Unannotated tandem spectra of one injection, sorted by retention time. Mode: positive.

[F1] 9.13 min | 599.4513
abundant (over 33%): 411.3613; 412.3619
less abundant (8 to 33%): 317.1629
low abundance (up to 8%): 89.0649; 113.0616; 159.1049; 161.1328; 171.1071; 175.1006; 183.0951; 188.1325; 189.1686; 213.1050; 278.0964; 283.2234; 295.1930; 296.1843; 297.2338; 315.1488; 318.1618; 318.1797; 411.2281; 411.2769; 412.2364; 413.3568; 419.3607; 597.4543; 597.5021

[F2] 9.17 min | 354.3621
abundant (over 33%): 158.1558; 222.0414; 295.2940; 352.1920

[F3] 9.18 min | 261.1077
abundant (over 33%): 261.1057
less abundant (8 to 33%): 123.1074; 191.0889

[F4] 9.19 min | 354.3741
abundant (over 33%): 354.3754
low abundance (up to 8%): 82.9411; 237.2818; 270.2871; 351.1336; 352.2292; 352.3262

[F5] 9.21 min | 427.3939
abundant (over 33%): 95.0897; 97.0959; 109.0649; 149.1291; 163.1441; 177.1285; 177.1742; 191.1390; 203.1749; 207.1667; 207.2136; 217.1323; 217.1795; 219.1517; 219.2086; 220.1927; 269.1918; 277.2251; 349.3651; 369.3425; 407.3190; 408.3727; 409.3734; 410.3059; 425.3507; 425.3822
less abundant (8 to 33%): 149.1087; 353.3165

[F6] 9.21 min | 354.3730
abundant (over 33%): 354.3689
less abundant (8 to 33%): 100.0756; 247.2380
low abundance (up to 8%): 126.1096; 144.0279; 245.9380; 256.2566; 352.3546

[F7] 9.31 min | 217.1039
abundant (over 33%): 217.1062
less abundant (8 to 33%): 198.1559

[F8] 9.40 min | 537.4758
abundant (over 33%): 96.0924; 97.0881; 97.1045; 108.0841; 111.1069; 119.0847; 124.1024; 125.1276; 174.1429; 175.1505; 177.1237; 187.0708; 193.1568; 197.1530; 207.1630; 225.1828; 245.2212; 257.2578; 262.2452; 263.2315; 267.1067; 279.2058; 293.1405; 298.2725; 364.7471; 409.0916; 519.4309; 534.5306

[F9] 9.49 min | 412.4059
abundant (over 33%): 98.0943; 111.1117; 114.0992; 123.1121; 125.1248; 131.0907; 139.1517; 143.1460; 149.1011; 149.1354; 173.1293; 191.1837; 231.2140; 272.2329; 273.2250; 353.4018; 358.3430; 367.7366; 369.3837; 369.8530; 393.3925; 410.2981; 410.3471
less abundant (8 to 33%): 147.1023; 369.6880; 377.3890; 409.7589

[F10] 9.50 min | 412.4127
abundant (over 33%): 412.4083
less abundant (8 to 33%): 111.1117; 135.1244; 163.0789; 163.1187; 171.1109; 257.2111; 268.2663; 299.2304; 299.2719; 310.3089; 393.3579
low abundance (up to 8%): 410.1786

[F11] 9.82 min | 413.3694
abundant (over 33%): 413.3741
less abundant (8 to 33%): 109.0666; 411.3625
low abundance (up to 8%): 96.0675; 97.0595; 110.0721; 119.0739; 123.1230; 148.1496; 151.1147; 172.1119; 191.1413; 213.1502; 215.1765; 229.0857; 233.2144; 234.0979; 241.1948; 251.1132; 255.1877; 261.0506; 331.3138; 411.4096

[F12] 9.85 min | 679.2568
abundant (over 33%): 337.1060; 365.1336
less abundant (8 to 33%): 283.2606; 366.1377
low abundance (up to 8%): 117.0665; 159.0995; 179.1328; 217.1854; 259.1645; 295.1596; 335.1814; 338.0911; 339.1092; 339.7073; 340.2012; 366.0822; 367.1127; 384.3233; 389.3674; 393.2892; 412.3827; 421.2254; 510.2219; 637.3091; 675.4946; 677.4656; 677.5183; 677.6083

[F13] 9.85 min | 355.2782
abundant (over 33%): 222.0497; 355.2834
less abundant (8 to 33%): 215.0417; 335.1560; 353.2169; 353.2474

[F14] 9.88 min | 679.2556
abundant (over 33%): 337.1052; 365.1362
less abundant (8 to 33%): 338.1083; 366.1390
low abundance (up to 8%): 186.1296; 191.1857; 192.1717; 233.1732; 257.0646; 278.2280; 283.2689; 285.8440; 318.2094; 336.9943; 337.0383; 364.7787; 366.0813; 367.0926; 367.1421; 383.2572; 409.3481; 445.3308; 452.3214; 662.5770; 675.4329; 677.5263; 677.5631; 677.6023

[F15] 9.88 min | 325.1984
abundant (over 33%): 325.2028
less abundant (8 to 33%): 90.9720; 323.3419
low abundance (up to 8%): 212.9532; 250.1174; 323.1978

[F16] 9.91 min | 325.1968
abundant (over 33%): 325.1943
less abundant (8 to 33%): 90.9795; 212.0395; 282.1146; 282.8266; 307.1602; 323.1798
low abundance (up to 8%): 269.1594

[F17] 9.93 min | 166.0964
abundant (over 33%): 107.0594; 124.0845; 126.0435; 126.0667
less abundant (8 to 33%): 148.0785

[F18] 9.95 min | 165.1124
abundant (over 33%): 165.1104
less abundant (8 to 33%): 88.0882; 124.0595; 134.9647; 147.1102; 149.0869
low abundance (up to 8%): 108.0669; 148.0633; 148.0800

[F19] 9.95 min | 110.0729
abundant (over 33%): 99.5104; 108.5195; 110.0706
less abundant (8 to 33%): 98.5145; 99.4806
low abundance (up to 8%): 86.5054; 96.7328; 100.4837

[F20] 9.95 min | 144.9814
abundant (over 33%): 121.9669
less abundant (8 to 33%): 103.9532; 114.9482; 115.9500; 116.9657; 123.9704; 126.9679; 131.9304; 132.9558; 133.9713; 134.9512; 134.9994; 135.9908; 138.9550; 141.9894
low abundance (up to 8%): 123.9011; 135.9738

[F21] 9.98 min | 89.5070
abundant (over 33%): 87.0040
low abundance (up to 8%): 82.9993; 86.9775

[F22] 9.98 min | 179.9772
abundant (over 33%): 157.9752
less abundant (8 to 33%): 95.9453; 95.9756; 111.9399; 111.9655; 124.0767; 139.9618; 140.9543; 159.9713; 175.9796; 176.9918
low abundance (up to 8%): 155.9357; 158.9777

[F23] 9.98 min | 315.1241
abundant (over 33%): 149.0613; 266.8960; 284.9185
less abundant (8 to 33%): 150.0626; 159.9718; 160.8608; 192.9106; 210.8949; 210.9213; 212.9201; 224.9009; 230.8789; 248.8814; 249.0278; 250.9071; 254.8643; 260.7924; 267.8694; 267.9154; 268.9101; 269.9100; 270.9129; 273.9390; 291.9095; 293.8464; 294.1454; 296.7694; 313.1534

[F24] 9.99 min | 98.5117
abundant (over 33%): 86.9992; 87.9861; 89.9992
less abundant (8 to 33%): 77.9936; 96.0114

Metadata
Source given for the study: environmental samples
Mass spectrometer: maXis
Sample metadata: setting: semi-arid steppe facility; treatment: cadaver decomposition; method: reverse phase C18, positive ESI, maXis II; material: soil swab near human cadaver
Title: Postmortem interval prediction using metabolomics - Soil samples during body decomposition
